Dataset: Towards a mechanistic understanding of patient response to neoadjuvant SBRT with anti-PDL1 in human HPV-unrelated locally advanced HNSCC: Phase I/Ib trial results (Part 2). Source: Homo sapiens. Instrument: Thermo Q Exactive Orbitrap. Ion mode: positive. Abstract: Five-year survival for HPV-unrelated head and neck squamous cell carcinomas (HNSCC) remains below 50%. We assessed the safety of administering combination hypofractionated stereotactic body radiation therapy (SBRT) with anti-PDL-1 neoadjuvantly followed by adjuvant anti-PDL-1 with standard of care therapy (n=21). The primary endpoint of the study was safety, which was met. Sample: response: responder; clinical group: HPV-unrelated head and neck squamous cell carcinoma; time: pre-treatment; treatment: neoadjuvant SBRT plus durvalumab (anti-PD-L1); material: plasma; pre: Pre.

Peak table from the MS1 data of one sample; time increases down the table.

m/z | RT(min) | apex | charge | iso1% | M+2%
115.054 | 1.73 | 1.1e5 | - | - | -
186.987 | 1.73 | 1.1e5 | - | - | -
136.112 | 1.73 | 9.4e4 | - | - | -
301.140 | 1.73 | 9.3e4 | - | - | -
176.074 | 1.73 | 8.7e4 | - | - | -
81.520 | 1.73 | 7.9e4 | - | - | -
180.990 | 1.73 | 7.8e4 | - | - | -
149.988 | 1.73 | 7.5e4 | - | - | -
233.138 | 1.73 | 5.3e4 | - | - | -
99.014 | 1.73 | 5.3e4 | - | - | -
142.984 | 1.73 | 4.5e4 | - | - | -
87.044 | 1.73 | 4.4e4 | - | - | -
91.054 | 1.73 | 4.4e4 | - | - | -
94.065 | 1.73 | 4.4e4 | - | - | -
183.101 | 1.73 | 4.3e4 | - | - | -
192.022 | 1.73 | 3.6e4 | - | - | -
219.019 | 1.73 | 3.3e4 | - | - | -
209.153 | 1.73 | 2.9e4 | - | - | -
252.174 | 1.73 | 2.5e4 | - | - | -
295.128 | 1.74 | 2.5e5 | - | - | -
300.201 | 1.74 | 2.2e5 | - | - | -
283.175 | 1.74 | 1.3e5 | - | - | -
112.967 | 1.74 | 6.2e4 | - | - | -
100.957 | 1.74 | 3.7e4 | - | - | -
344.227 | 1.75 | 2.3e5 | - | - | -
158.118 | 1.75 | 2.0e5 | - | - | -
125.529 | 1.75 | 5.6e4 | - | - | -
388.253 | 1.75 | 3.0e5 | - | - | -
432.280 | 1.75 | 2.2e5 | - | - | -
89.060 | 1.75 | 1.6e5 | - | - | -
242.034 | 1.75 | 1.6e5 | - | - | -
313.085 | 1.75 | 1.6e5 | - | - | -
143.107 | 1.75 | 1.1e5 | - | - | -
138.995 | 1.75 | 1.1e5 | - | - | -
167.107 | 1.75 | 1.0e5 | - | - | -
124.956 | 1.75 | 7.6e4 | - | - | -
169.086 | 1.75 | 6.5e4 | - | - | -
166.991 | 1.75 | 6.3e4 | - | - | -
168.999 | 1.75 | 6.1e4 | - | - | -
397.071 | 1.75 | 6.0e4 | - | - | -
182.022 | 1.75 | 5.8e4 | - | - | -
219.976 | 1.75 | 5.8e4 | - | - | -
151.112 | 1.75 | 5.2e4 | - | - | -
182.018 | 1.75 | 4.4e4 | - | - | -
237.020 | 1.75 | 4.1e4 | - | - | -
145.035 | 1.75 | 4.1e4 | - | - | -
95.060 | 1.75 | 3.4e4 | - | - | -
130.159 | 1.76 | 2.2e5 | - | - | -
301.118 | 1.76 | 1.7e5 | - | - | -
112.519 | 1.76 | 1.6e5 | - | - | -
190.050 | 1.76 | 1.3e5 | - | - | -
109.022 | 1.76 | 7.6e4 | - | - | -
224.011 | 1.76 | 7.5e4 | - | - | -
228.007 | 1.76 | 7.2e4 | - | - | -
153.091 | 1.76 | 5.6e4 | - | - | -
200.018 | 1.76 | 4.9e4 | - | - | -
664.058 | 1.76 | 3.0e5 | - | - | -
943.053 | 1.76 | 2.7e5 | - | - | -
829.697 | 1.76 | 2.1e5 | - | - | -
737.507 | 1.76 | 2.1e5 | - | - | -
942.851 | 1.76 | 1.4e5 | - | - | -
829.569 | 1.76 | 1.3e5 | - | - | -
585.270 | 1.77 | 3.2e5 | - | - | -
663.958 | 1.77 | 2.4e5 | - | - | -
340.259 | 1.77 | 2.3e5 | - | - | -
283.007 | 1.77 | 2.0e5 | - | - | -
737.618 | 1.77 | 1.8e5 | 3 | 91 | -
663.858 | 1.77 | 1.1e5 | - | - | -
836.023 | 1.77 | 9.0e4 | - | - | -
304.212 | 1.77 | 3.1e5 | - | - | -
243.134 | 1.77 | 2.3e5 | - | - | -
757.100 | 1.77 | 1.8e5 | - | - | -
664.158 | 1.77 | 1.6e5 | - | - | -
85.078 | 1.77 | 1.6e5 | - | - | -
287.100 | 1.77 | 1.4e5 | - | - | -
98.096 | 1.77 | 7.7e4 | - | - | -
851.775 | 1.78 | 1.4e5 | - | - | -
189.148 | 1.78 | 8.9e4 | - | - | -
688.501 | 1.78 | 7.9e4 | - | - | -
171.138 | 1.79 | 2.4e5 | - | - | -
180.065 | 1.79 | 2.5e5 | - | - | -
185.165 | 1.79 | 2.1e5 | - | - | -
966.441 | 1.79 | 1.3e5 | - | - | -
851.956 | 1.79 | 1.3e5 | - | - | -
966.609 | 1.80 | 3.0e5 | - | - | -
966.498 | 1.80 | 2.5e5 | - | - | -
966.384 | 1.80 | 2.5e5 | - | - | -
213.142 | 1.80 | 1.3e5 | - | - | -
257.149 | 1.80 | 1.4e5 | - | - | -
257.168 | 1.81 | 2.2e5 | - | - | -
464.217 | 1.81 | 1.1e5 | - | - | -
215.128 | 1.81 | 9.1e4 | - | - | -
152.071 | 1.81 | 7.8e4 | - | - | -
149.117 | 1.81 | 7.3e4 | - | - | -
85.087 | 1.81 | 4.8e4 | - | - | -
239.091 | 1.81 | 1.7e5 | - | - | -
169.122 | 1.81 | 1.4e5 | - | - | -
182.022 | 1.81 | 1.2e5 | - | - | -
93.037 | 1.81 | 1.1e5 | - | - | -
157.994 | 1.81 | 1.1e5 | - | - | -
